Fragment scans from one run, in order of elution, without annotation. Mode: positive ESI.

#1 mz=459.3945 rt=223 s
59.0619, 63 / 69.0488, 11 / 88.1133, 21 / 153.0207, 8 / 301.1394, 100 / 401.3599, 7 / 403.2148, 11 / 414.9972, 7 / 417.3467, 9 / 442.3268, 21

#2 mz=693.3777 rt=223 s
59.0622, 3 / 301.1404, 4 / 301.1560, 1 / 302.1451, 4 / 303.1463, 2 / 413.2661, 8 / 414.2700, 15 / 415.2717, 12 / 633.4329, 2 / 693.3803, 100

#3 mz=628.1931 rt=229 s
223.0626, 26 / 266.9977, 17 / 281.0504, 19 / 341.0174, 17 / 355.0703, 83 / 371.1017, 100 / 429.0894, 14 / 445.1204, 29 / 593.1602, 8 / 628.1935, 76

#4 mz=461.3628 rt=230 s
71.0625, 5 / 89.0604, 7 / 133.0854, 8 / 177.1101, 8 / 221.1378, 4 / 318.1976, 11 / 419.3555, 3 / 444.3332, 8 / 452.8498, 56 / 461.3610, 100

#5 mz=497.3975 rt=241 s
59.0613, 14 / 377.1252, 6 / 413.2613, 4 / 415.2740, 9 / 420.3491, 5 / 437.2983, 4 / 444.3888, 4 / 462.3965, 6 / 480.3985, 4 / 497.3985, 100

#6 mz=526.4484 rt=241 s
88.1131, 21 / 361.3258, 3 / 375.2705, 4 / 413.2785, 4 / 459.3895, 4 / 473.4363, 10 / 491.4470, 15 / 509.3960, 3 / 509.4294, 10 / 526.4489, 100

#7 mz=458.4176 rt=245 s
88.1133, 82 / 153.0206, 8 / 397.2985, 10 / 398.2857, 7 / 409.3594, 15 / 423.3000, 14 / 423.3701, 13 / 441.3290, 20 / 441.3738, 14 / 458.4185, 100

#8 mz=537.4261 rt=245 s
59.0634, 15 / 279.1052, 1 / 281.0540, 1 / 479.3755, 3 / 519.4324, 3 / 537.4253, 100

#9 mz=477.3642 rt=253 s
59.0623, 100 / 86.0714, 12 / 149.0212, 7 / 417.2803, 19 / 435.1709, 8 / 436.3097, 8 / 445.3754, 6 / 459.3778, 25 / 459.4012, 8 / 460.2942, 7

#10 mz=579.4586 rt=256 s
301.1413, 47 / 526.4705, 2 / 543.4779, 5 / 544.4816, 4 / 561.4895, 7 / 562.4868, 14 / 579.4572, 100

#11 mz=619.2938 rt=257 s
117.0102, 2 / 321.2378, 2 / 339.2512, 2 / 361.1567, 3 / 517.3315, 2 / 533.2386, 6 / 563.2248, 3 / 589.2766, 6 / 589.3049, 2 / 619.2933, 100

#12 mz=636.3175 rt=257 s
563.2318, 4 / 589.2811, 5 / 589.2999, 5 / 619.2952, 100 / 636.3181, 17

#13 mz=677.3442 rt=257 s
538.3594, 4 / 579.5441, 5 / 616.1896, 6 / 617.1815, 100 / 617.3699, 3 / 617.3974, 6 / 617.4354, 12 / 619.4059, 7 / 641.4026, 4 / 677.3458, 51

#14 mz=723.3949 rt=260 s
59.0651, 4 / 184.0780, 1 / 292.2290, 2 / 413.2584, 2 / 619.3989, 2 / 663.2713, 1 / 663.3809, 3 / 679.3992, 1 / 706.4921, 7 / 723.4012, 100

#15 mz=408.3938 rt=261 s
71.0867, 4 / 113.1320, 5 / 149.0229, 100 / 167.0332, 17 / 261.1466, 4 / 279.1582, 13 / 391.2845, 75 / 408.3948, 3

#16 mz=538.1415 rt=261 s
207.0316, 41 / 223.0630, 100 / 281.0508, 95 / 297.0809, 14 / 299.0627, 19 / 397.3709, 8 / 503.1019, 12 / 521.1191, 57 / 538.1473, 51

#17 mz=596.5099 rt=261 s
133.0846, 4 / 281.2426, 2 / 327.2050, 3 / 341.3391, 2 / 515.4817, 4 / 525.4630, 2 / 543.4715, 20 / 561.4888, 31 / 579.4908, 51 / 596.5081, 100

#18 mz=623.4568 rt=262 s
59.0629, 4 / 343.2212, 11 / 528.2102, 3 / 587.3916, 2 / 588.4769, 3 / 605.4426, 2 / 606.3184, 3 / 606.5128, 5 / 606.6223, 4 / 623.4628, 100

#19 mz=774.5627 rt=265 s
184.0719, 15 / 756.5522, 50 / 774.5571, 100

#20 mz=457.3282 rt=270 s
88.1124, 1 / 155.0349, 1 / 285.1646, 6 / 397.2899, 26 / 397.3188, 1 / 404.3929, 2 / 416.2820, 3 / 440.2684, 8 / 440.3938, 6 / 457.3263, 100

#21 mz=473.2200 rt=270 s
147.0197, 10 / 147.1163, 3 / 165.0304, 4 / 229.0020, 4 / 305.0302, 5 / 361.0937, 12 / 417.1578, 100 / 473.2205, 50

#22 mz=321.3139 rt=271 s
69.0745, 3 / 81.0671, 2 / 95.0871, 5 / 121.1020, 4 / 149.0230, 9 / 219.1681, 2 / 261.0656, 6 / 321.3151, 100

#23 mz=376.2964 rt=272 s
88.1157, 7 / 256.9576, 3 / 267.2617, 10 / 341.2976, 15 / 341.3158, 22 / 356.2348, 4 / 359.3142, 30 / 376.2953, 100

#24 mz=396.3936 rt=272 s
59.0632, 80 / 338.3414, 7 / 379.2641, 2 / 379.3599, 7 / 396.3981, 100

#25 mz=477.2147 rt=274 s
215.1422, 10 / 223.0518, 15 / 243.1734, 4 / 271.2068, 19 / 279.1147, 27 / 305.0327, 15 / 335.1772, 55 / 361.0972, 37 / 417.1587, 100 / 477.2166, 8

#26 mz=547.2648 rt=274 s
59.0639, 16 / 151.1553, 2 / 210.1928, 5 / 225.1495, 3 / 413.2646, 3 / 427.2933, 4 / 487.4058, 4 / 512.3996, 8 / 530.3831, 2 / 547.2662, 100

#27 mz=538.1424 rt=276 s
207.0328, 22 / 223.0613, 56 / 281.0504, 88 / 297.0832, 13 / 299.0638, 11 / 400.9809, 10 / 415.0375, 12 / 503.1143, 31 / 521.1176, 100 / 538.1422, 47

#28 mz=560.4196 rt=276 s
88.1143, 14 / 197.1319, 1 / 256.2104, 1 / 383.3059, 1 / 387.2870, 1 / 507.4388, 1 / 525.3884, 1 / 542.4708, 2 / 543.4230, 2 / 560.4222, 100

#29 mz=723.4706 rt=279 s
102.1282, 26 / 103.1313, 5 / 510.1901, 5 / 566.2501, 5 / 621.3080, 21 / 622.3124, 100

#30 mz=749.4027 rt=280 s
87.0566, 11 / 129.0594, 2 / 129.1026, 44 / 184.0735, 7 / 565.2564, 2 / 621.3192, 7 / 622.3147, 4 / 643.2878, 25 / 708.2540, 2 / 749.4031, 100

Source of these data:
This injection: method: reversed-phase LC-MS positive mode QTOF; run type: pooled QC
Dataset: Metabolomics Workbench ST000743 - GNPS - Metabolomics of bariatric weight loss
